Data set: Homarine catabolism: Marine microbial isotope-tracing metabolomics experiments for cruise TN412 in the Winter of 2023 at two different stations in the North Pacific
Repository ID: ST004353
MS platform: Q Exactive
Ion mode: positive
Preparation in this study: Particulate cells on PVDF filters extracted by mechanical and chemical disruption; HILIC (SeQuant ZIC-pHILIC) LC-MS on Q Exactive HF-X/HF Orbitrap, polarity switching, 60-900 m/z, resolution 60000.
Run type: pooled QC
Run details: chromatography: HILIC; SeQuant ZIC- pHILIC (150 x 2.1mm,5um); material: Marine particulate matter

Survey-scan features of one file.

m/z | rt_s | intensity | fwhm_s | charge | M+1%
73.065 | 535 | 3.2e4 | 110 | - | -
102.128 | 535 | 3.2e4 | 9 | - | -
204.087 | 535 | 3.0e4 | 24 | - | -
178.108 | 536 | 1.4e5 | 20 | - | -
94.546 | 536 | 6.3e4 | 9 | - | -
164.117 | 536 | 4.3e4 | 12 | - | -
259.148 | 536 | 3.9e4 | 68 | - | -
383.218 | 536 | 3.9e4 | 102 | - | -
380.875 | 536 | 3.8e4 | 51 | - | -
114.055 | 536 | 3.7e4 | 7 | - | -
362.023 | 536 | 3.0e4 | 22 | - | -
206.139 | 537 | 1.0e5 | 13 | - | -
221.084 | 537 | 9.0e4 | 10 | - | -
187.945 | 537 | 7.3e4 | 39 | - | -
228.080 | 537 | 3.4e4 | 10 | - | -
163.110 | 538 | 9.1e4 | 11 | - | -
95.050 | 538 | 7.4e4 | 8 | - | -
67.055 | 539 | 4.6e4 | 156 | - | -
139.123 | 539 | 3.6e4 | 23 | - | -
112.175 | 540 | 3.9e4 | 8 | - | -
252.916 | 541 | 3.2e4 | 16 | - | -
284.927 | 541 | 6.2e4 | 42 | - | -
110.035 | 541 | 3.3e4 | 13 | - | -
144.102 | 542 | 2.5e5 | 13 | 1 | 9
237.146 | 542 | 1.3e5 | 14 | - | -
135.030 | 542 | 7.2e4 | 12 | - | -
94.546 | 542 | 5.9e4 | 10 | - | -
228.934 | 542 | 5.5e4 | 17 | - | -
163.076 | 542 | 3.9e4 | 35 | - | -
392.288 | 542 | 3.2e4 | 68 | - | -
255.120 | 542 | 3.1e4 | 9 | - | -
202.922 | 543 | 6.6e4 | 45 | - | -
325.088 | 543 | 6.2e4 | 12 | - | -
197.115 | 543 | 5.9e4 | 12 | - | -
424.851 | 543 | 5.7e4 | 9 | - | -
170.092 | 543 | 4.4e4 | 8 | - | -
258.131 | 543 | 4.0e4 | 13 | - | -
188.128 | 543 | 3.9e4 | 18 | - | -
172.097 | 543 | 3.5e4 | 66 | - | -
80.980 | 543 | 3.2e4 | 24 | - | -
153.054 | 544 | 2.4e5 | 12 | - | -
175.036 | 544 | 1.3e5 | 11 | - | -
105.074 | 544 | 1.2e5 | 119 | - | -
198.080 | 544 | 9.7e4 | 12 | - | -
215.065 | 544 | 7.3e4 | 12 | - | -
220.133 | 544 | 7.2e4 | 126 | - | -
95.050 | 544 | 6.3e4 | 5 | - | -
464.845 | 544 | 5.9e4 | 38 | - | -
190.051 | 544 | 3.2e4 | 6 | - | -
89.060 | 544 | 3.0e4 | 15 | - | -
168.069 | 545 | 2.6e5 | 12 | - | -
292.908 | 545 | 2.2e5 | 46 | 1 | 19
190.013 | 545 | 1.3e5 | 12 | - | -
260.113 | 545 | 8.1e4 | 11 | - | -
313.143 | 545 | 4.8e4 | 28 | - | -
165.071 | 545 | 4.3e4 | 6 | - | -
226.180 | 545 | 3.1e4 | 25 | - | -
226.937 | 546 | 2.3e5 | 57 | 1 | 16
231.134 | 546 | 3.1e4 | 13 | - | -
313.996 | 546 | 3.0e4 | 5 | - | -
122.031 | 547 | 5.1e4 | 9 | - | -
112.175 | 547 | 3.1e4 | 7 | - | -
141.000 | 548 | 2.5e5 | 4 | - | -
149.094 | 548 | 3.0e4 | 9 | - | -
244.935 | 549 | 7.0e4 | 41 | - | -
95.050 | 550 | 7.8e4 | 6 | - | -
268.894 | 550 | 4.2e4 | 44 | - | -
124.038 | 550 | 3.7e4 | 53 | - | -
201.196 | 551 | 4.0e4 | 31 | - | -
343.296 | 551 | 3.3e4 | 9 | - | -
164.092 | 552 | 2.7e5 | 23 | - | -
147.047 | 552 | 2.7e5 | 12 | - | -
146.980 | 552 | 8.4e4 | 33 | - | -
368.098 | 552 | 4.3e4 | 14 | - | -
399.109 | 552 | 3.3e4 | 22 | - | -
488.177 | 552 | 3.3e4 | 7 | - | -
129.103 | 552 | 3.1e4 | 5 | - | -
338.056 | 552 | 3.5e4 | 18 | - | -
91.030 | 553 | 6.4e4 | 106 | - | -
119.084 | 553 | 4.5e4 | 23 | - | -
322.188 | 553 | 4.2e4 | 10 | - | -
171.077 | 553 | 3.0e4 | 10 | - | -
354.051 | 554 | 1.6e5 | 79 | - | -
166.086 | 554 | 1.3e5 | 13 | - | -
189.123 | 554 | 5.3e4 | 16 | - | -
112.421 | 554 | 3.7e4 | 7 | - | -
255.107 | 554 | 3.3e4 | 13 | - | -
368.067 | 554 | 3.2e4 | 15 | - | -
166.072 | 555 | 6.7e4 | 10 | - | -
204.087 | 555 | 3.1e4 | 18 | - | -
137.082 | 556 | 3.0e5 | 4 | - | -
117.066 | 556 | 2.6e5 | 4 | - | -
84.056 | 556 | 2.5e5 | 4 | - | -
122.072 | 556 | 2.5e5 | 5 | - | -
151.098 | 556 | 2.2e5 | 5 | - | -
116.082 | 556 | 2.2e5 | 6 | - | -
154.098 | 556 | 2.2e5 | 4 | - | -
126.066 | 556 | 1.9e5 | 4 | - | -
89.072 | 556 | 1.9e5 | 4 | - | -
100.051 | 556 | 1.8e5 | 4 | - | -
113.071 | 556 | 1.8e5 | 4 | - | -
85.077 | 556 | 1.8e5 | 7 | - | -
99.067 | 556 | 1.7e5 | 5 | - | -
170.092 | 556 | 1.7e5 | 6 | - | -
87.092 | 556 | 1.7e5 | 6 | - | -
146.076 | 556 | 1.7e5 | 4 | - | -
141.077 | 556 | 1.7e5 | 7 | - | -
155.093 | 556 | 1.6e5 | 6 | - | -
128.082 | 556 | 1.6e5 | 4 | - | -
146.092 | 556 | 1.5e5 | 4 | - | -
123.067 | 556 | 1.5e5 | 4 | - | -
114.066 | 556 | 1.4e5 | 4 | - | -
136.087 | 556 | 1.4e5 | 5 | - | -
194.104 | 556 | 1.4e5 | 6 | - | -
156.077 | 556 | 1.4e5 | 5 | - | -
149.082 | 556 | 1.3e5 | 4 | - | -
179.093 | 556 | 1.3e5 | 5 | - | -
115.087 | 556 | 1.3e5 | 6 | - | -
167.093 | 556 | 1.3e5 | 4 | - | -
139.098 | 556 | 1.3e5 | 8 | - | -
166.098 | 556 | 1.2e5 | 4 | - | -
103.087 | 556 | 1.2e5 | 6 | - | -
138.066 | 556 | 1.1e5 | 4 | - | -
153.077 | 556 | 1.1e5 | 5 | - | -
165.077 | 556 | 1.0e5 | 6 | - | -
152.082 | 556 | 1.0e5 | 4 | - | -
165.114 | 556 | 1.0e5 | 4 | - | -
127.087 | 556 | 9.8e4 | 4 | - | -
144.077 | 556 | 9.2e4 | 4 | - | -
87.056 | 556 | 8.9e4 | 9 | - | -
129.066 | 556 | 8.3e4 | 5 | - | -
94.546 | 556 | 8.3e4 | 16 | - | -
175.098 | 556 | 8.2e4 | 10 | - | -
163.033 | 556 | 8.1e4 | 15 | - | -
272.134 | 556 | 8.0e4 | 12 | - | -
193.108 | 556 | 8.0e4 | 6 | - | -
76.076 | 556 | 7.5e4 | 6 | - | -
103.051 | 556 | 7.3e4 | 4 | - | -
96.958 | 556 | 7.2e4 | 4 | - | -
184.108 | 556 | 6.7e4 | 7 | - | -
202.108 | 556 | 6.4e4 | 16 | - | -
206.103 | 556 | 6.3e4 | 5 | - | -
69.045 | 556 | 6.2e4 | 14 | - | -
99.092 | 556 | 6.1e4 | 5 | - | -
88.051 | 556 | 5.9e4 | 12 | - | -
137.984 | 556 | 5.8e4 | 5 | - | -
164.082 | 556 | 5.7e4 | 7 | - | -
191.093 | 556 | 5.5e4 | 7 | - | -
217.119 | 556 | 5.5e4 | 7 | - | -
195.123 | 556 | 5.3e4 | 6 | - | -
60.057 | 556 | 5.0e4 | 13 | - | -
141.066 | 556 | 5.0e4 | 4 | - | -
188.092 | 556 | 4.7e4 | 8 | - | -
222.134 | 556 | 4.6e4 | 17 | - | -
238.094 | 556 | 4.2e4 | 36 | - | -
238.129 | 556 | 4.1e4 | 8 | - | -
105.068 | 556 | 4.0e4 | 13 | - | -
84.064 | 556 | 3.9e4 | 45 | - | -
84.045 | 556 | 3.9e4 | 8 | - | -
134.071 | 556 | 3.9e4 | 11 | - | -
117.102 | 556 | 3.8e4 | 31 | - | -
189.114 | 556 | 3.8e4 | 8 | - | -
80.980 | 556 | 3.6e4 | 6 | - | -
219.134 | 556 | 3.6e4 | 11 | - | -
199.181 | 556 | 3.2e4 | 10 | - | -
250.858 | 557 | 6.3e4 | 10 | - | -
248.860 | 557 | 4.7e4 | 7 | - | -
354.099 | 557 | 3.2e4 | 18 | - | -
313.996 | 558 | 5.0e4 | 12 | - | -
140.038 | 558 | 3.4e4 | 23 | - | -
312.773 | 558 | 3.0e4 | 6 | - | -
81.045 | 559 | 7.7e4 | 11 | - | -
210.058 | 559 | 4.1e4 | 116 | - | -
228.134 | 560 | 3.2e4 | 14 | - | -
112.175 | 560 | 2.9e4 | 16 | - | -
130.086 | 561 | 1.3e5 | 13 | - | -
84.081 | 561 | 4.1e4 | 14 | - | -
134.081 | 562 | 6.8e4 | 5 | - | -
226.119 | 562 | 5.4e4 | 11 | - | -
83.038 | 562 | 3.0e4 | 10 | - | -
220.118 | 563 | 8.0e4 | 11 | - | -
168.066 | 563 | 5.6e4 | 14 | - | -
330.712 | 563 | 5.4e4 | 22 | - | -
155.011 | 563 | 5.2e4 | 14 | - | -
101.026 | 563 | 3.4e4 | 72 | - | -
414.162 | 563 | 3.3e4 | 10 | - | -
141.000 | 563 | 2.4e5 | 26 | 1 | 10
228.804 | 563 | 4.7e4 | 23 | - | -
453.650 | 563 | 4.0e4 | 20 | - | -
198.124 | 564 | 1.4e5 | 15 | - | -
209.142 | 564 | 3.7e4 | 14 | - | -
516.529 | 564 | 3.0e4 | 17 | - | -
95.050 | 565 | 8.0e4 | 5 | - | -
98.985 | 565 | 5.7e4 | 15 | - | -
165.924 | 565 | 4.1e4 | 22 | - | -
514.532 | 565 | 3.4e4 | 19 | - | -
210.145 | 566 | 1.2e5 | 13 | - | -
174.113 | 566 | 6.4e4 | 17 | - | -
154.134 | 566 | 3.7e4 | 17 | - | -
135.102 | 566 | 3.2e4 | 17 | - | -
